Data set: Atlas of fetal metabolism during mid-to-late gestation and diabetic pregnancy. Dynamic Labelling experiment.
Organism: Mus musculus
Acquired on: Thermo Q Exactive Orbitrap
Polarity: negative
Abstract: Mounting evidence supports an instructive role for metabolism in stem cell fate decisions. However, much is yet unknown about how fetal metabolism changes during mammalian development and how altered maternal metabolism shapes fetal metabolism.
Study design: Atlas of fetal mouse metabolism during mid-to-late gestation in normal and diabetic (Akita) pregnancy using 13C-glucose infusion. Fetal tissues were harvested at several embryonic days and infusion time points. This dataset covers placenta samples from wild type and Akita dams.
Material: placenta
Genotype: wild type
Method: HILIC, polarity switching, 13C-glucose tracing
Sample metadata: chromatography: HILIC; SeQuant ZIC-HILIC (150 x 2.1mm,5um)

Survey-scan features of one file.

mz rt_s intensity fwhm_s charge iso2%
208.9336 1070 1.5e4 78 - -
323.8734 1070 1.3e4 155 - -
425.8517 1070 1.2e4 225 - -
122.0315 1070 9.5e3 146 - -
420.8355 1070 7.9e3 51 - -
221.0809 1070 7.7e3 27 - -
356.8746 1073 9.8e3 21 - -
300.9159 1077 3.3e4 255 - -
542.7898 1077 1.9e4 182 - -
262.1442 1077 8.7e3 68 - -
426.8565 1080 1.4e4 192 - -
536.7825 1080 9.3e3 44 - -
260.1286 1080 8.3e3 47 - -
200.9563 1084 4.2e4 397 - -
360.8869 1084 2.1e4 255 - -
325.8933 1084 1.7e4 248 - -
522.8157 1084 1.2e4 119 - -
114.9349 1084 1.0e4 203 - -
328.1676 1084 8.8e3 41 - -
123.0074 1084 8.6e3 64 - -
316.8924 1087 6.7e4 394 - -
416.8522 1087 4.1e4 228 - -
355.8772 1087 2.8e4 390 - -
340.9081 1087 1.9e4 173 - -
442.8306 1087 1.8e4 199 - -
290.8876 1087 1.6e4 172 - -
255.0390 1087 1.0e4 126 - -
460.8425 1090 1.9e4 235 - -
274.9245 1090 9.5e3 95 - -
134.8933 1094 1.5e4 54 - -
420.8531 1094 9.5e3 74 - -
262.9187 1094 8.4e3 60 - -
146.9861 1094 7.6e3 71 - -
227.1644 1094 7.4e3 44 - -
342.8715 1097 3.5e4 245 - -
675.9001 1097 8.3e3 129 - -
166.0605 1101 1.8e4 102 - -
437.8253 1101 1.7e4 269 - -
340.8668 1101 1.2e4 88 - -
71.0125 1101 9.3e3 133 - -
564.7708 1101 9.0e3 41 - -
192.1019 1101 8.0e3 40 - -
400.8403 1104 1.1e4 105 - -
118.9502 1104 1.0e4 143 - -
123.0551 1104 9.0e3 54 - -
108.0442 1104 8.9e3 17 - -
358.8473 1107 1.3e4 327 - -
292.8909 1107 1.3e4 337 - -
380.8614 1107 9.4e3 20 - -
120.0441 1107 7.9e3 64 - -
394.8696 1107 7.6e3 20 - -
392.8335 1111 3.1e4 400 - -
476.8176 1114 3.8e4 320 - -
310.8847 1114 1.5e4 373 - -
536.7823 1117 9.8e3 67 - -
199.9530 1117 9.0e3 17 - -
250.9181 1117 9.0e3 97 - -
118.9407 1117 8.6e3 182 - -
385.8598 1120 2.3e4 301 - -
131.0700 1120 9.4e3 125 - -
438.8642 1120 7.9e3 40 - -
376.8593 1127 1.4e5 386 - -
274.8797 1127 1.2e4 137 - -
153.0908 1127 8.9e3 113 - -
319.8981 1131 1.0e4 181 - -
458.8062 1134 1.3e4 187 - -
432.8265 1134 1.1e4 175 - -
380.8739 1134 1.0e4 30 - -
100.0390 1134 7.6e3 23 - -
303.9112 1137 1.4e4 359 - -
143.9143 1137 1.1e4 83 - -
274.9368 1137 1.1e4 245 - -
159.8926 1137 8.9e3 47 - -
120.0441 1137 8.4e3 40 - -
272.8826 1141 1.2e5 130 - -
196.9023 1141 4.2e4 123 - -
273.8826 1141 2.8e4 143 - -
377.8588 1141 2.7e4 317 - -
237.8703 1141 2.5e4 179 - -
242.8721 1141 1.6e4 123 - -
162.8922 1141 1.4e4 153 - -
350.8596 1141 1.2e4 176 - -
117.9273 1144 1.5e5 169 1 -
192.9103 1144 5.5e4 166 - -
118.9255 1144 3.3e4 166 - -
234.8713 1144 2.3e4 169 - -
178.9018 1144 1.4e4 206 - -
71.0125 1144 8.9e3 70 - -
227.1643 1144 7.7e3 40 - -
195.9047 1147 1.8e5 163 1 -
216.9337 1147 2.2e4 380 - -
397.8370 1147 1.5e4 279 - -
160.8914 1147 9.9e3 110 - -
206.9102 1147 9.5e3 20 - -
176.8941 1151 1.7e4 130 - -
492.7923 1151 1.2e4 265 - -
116.9229 1151 1.1e4 100 - -
127.0136 1151 8.2e3 40 - -
114.9327 1154 6.5e4 179 - -
236.8695 1154 1.6e4 182 - -
264.1599 1154 9.4e3 223 - -
156.8935 1154 8.5e3 23 - -
171.0763 1154 8.3e3 63 - -
520.8075 1157 2.4e4 234 - -
269.1025 1157 8.4e3 57 - -
260.1285 1157 8.2e3 80 - -
181.0606 1157 8.1e3 63 - -
240.8699 1160 3.6e4 179 - -
238.8692 1164 2.8e4 176 - -
432.8543 1164 1.5e4 284 - -
312.9028 1164 9.8e3 40 - -
164.0341 1164 8.8e3 23 - -
239.8705 1167 1.4e4 176 - -
140.9849 1167 7.3e3 46 - -
454.8365 1170 1.8e4 325 - -
380.8737 1170 9.0e3 99 - -
221.1174 1170 8.8e3 43 - -
510.8745 1170 8.1e3 50 - -
358.8792 1174 1.1e4 37 - -
146.9861 1174 8.9e3 53 - -
221.0810 1174 8.2e3 83 - -
436.8256 1177 5.9e4 341 - -
147.0287 1177 1.3e4 373 - -
518.8168 1177 9.3e3 46 - -
97.0281 1177 9.2e3 86 - -
255.0391 1177 8.5e3 23 - -
195.0499 1177 7.8e3 53 - -
356.8646 1184 1.2e4 245 - -
253.0857 1184 8.1e3 70 - -
596.7625 1187 8.6e3 33 - -
215.0551 1190 9.0e3 23 - -
336.8670 1194 1.5e5 358 - -
354.8775 1194 1.2e5 345 - -
276.9003 1197 6.7e4 373 - -
377.8407 1197 1.4e4 235 - -
448.8363 1197 1.1e4 46 - -
149.0595 1197 1.1e4 158 - -
675.8998 1197 1.0e4 33 - -
400.8400 1197 9.0e3 46 - -
151.0500 1197 7.9e3 40 - -
536.7974 1197 7.8e3 30 - -
234.9439 1200 8.0e4 394 - -
452.7995 1200 1.3e4 284 - -
295.9107 1200 1.3e4 332 - -
340.9082 1200 9.8e3 40 - -
582.7823 1200 9.5e3 46 - -
256.9228 1203 9.1e3 79 - -
290.8877 1207 1.1e4 56 - -
250.9181 1207 9.6e3 33 - -
118.9407 1207 8.7e3 118 - -
464.8113 1207 8.4e3 40 - -
367.8533 1207 8.0e3 30 - -
294.9108 1210 1.3e5 373 - -
378.8563 1210 1.5e4 352 - -
166.0473 1210 1.1e4 339 - -
356.8745 1213 1.3e4 271 - -
432.8260 1213 1.0e4 66 - -
123.0074 1213 9.2e3 96 - -
134.8933 1220 1.4e4 96 - -
414.8567 1223 2.2e4 230 - -
338.8633 1223 1.5e4 325 - -
108.0205 1223 1.4e4 46 - -
458.8507 1227 1.0e4 155 - -
171.9991 1227 7.8e3 43 - -
116.0784 1230 1.0e4 194 - -
195.9507 1233 1.1e4 319 - -
330.9285 1233 1.0e4 98 - -
146.0346 1233 7.9e3 23 - -
182.9302 1233 7.8e3 46 - -
374.8514 1236 1.5e4 290 - -
210.9253 1236 1.3e4 284 - -
518.8173 1236 1.0e4 26 - -
197.0921 1236 9.9e3 211 - -
269.1025 1236 8.7e3 69 - -
489.8619 1236 8.2e3 43 - -
343.0624 1240 1.9e4 198 - -
208.9336 1240 1.8e4 76 - -
292.9033 1240 1.1e4 151 - -
192.0220 1240 9.9e3 26 - -
414.8440 1243 7.4e4 314 - -
255.9179 1243 3.9e4 332 1 -
215.0552 1243 7.4e3 40 - -
574.7815 1246 1.3e4 274 - -
312.9027 1246 1.1e4 145 - -
492.8613 1246 1.0e4 46 - -
386.1812 1246 8.6e3 155 - -
220.8863 1246 7.6e3 23 - -
259.9200 1250 8.5e3 29 - -
536.7823 1250 8.1e3 30 - -
253.0856 1250 8.0e3 26 - -
366.8501 1256 1.6e4 271 - -
436.8385 1256 1.2e4 178 - -
264.1599 1256 8.6e3 89 - -
221.0810 1256 7.8e3 26 - -
171.0763 1256 7.4e3 53 - -
118.0076 1263 1.0e5 394 - -
176.9405 1263 9.2e4 366 - -
184.1079 1263 8.5e3 85 - -
158.9428 1263 7.5e3 33 - -
136.9475 1266 2.1e4 393 - -
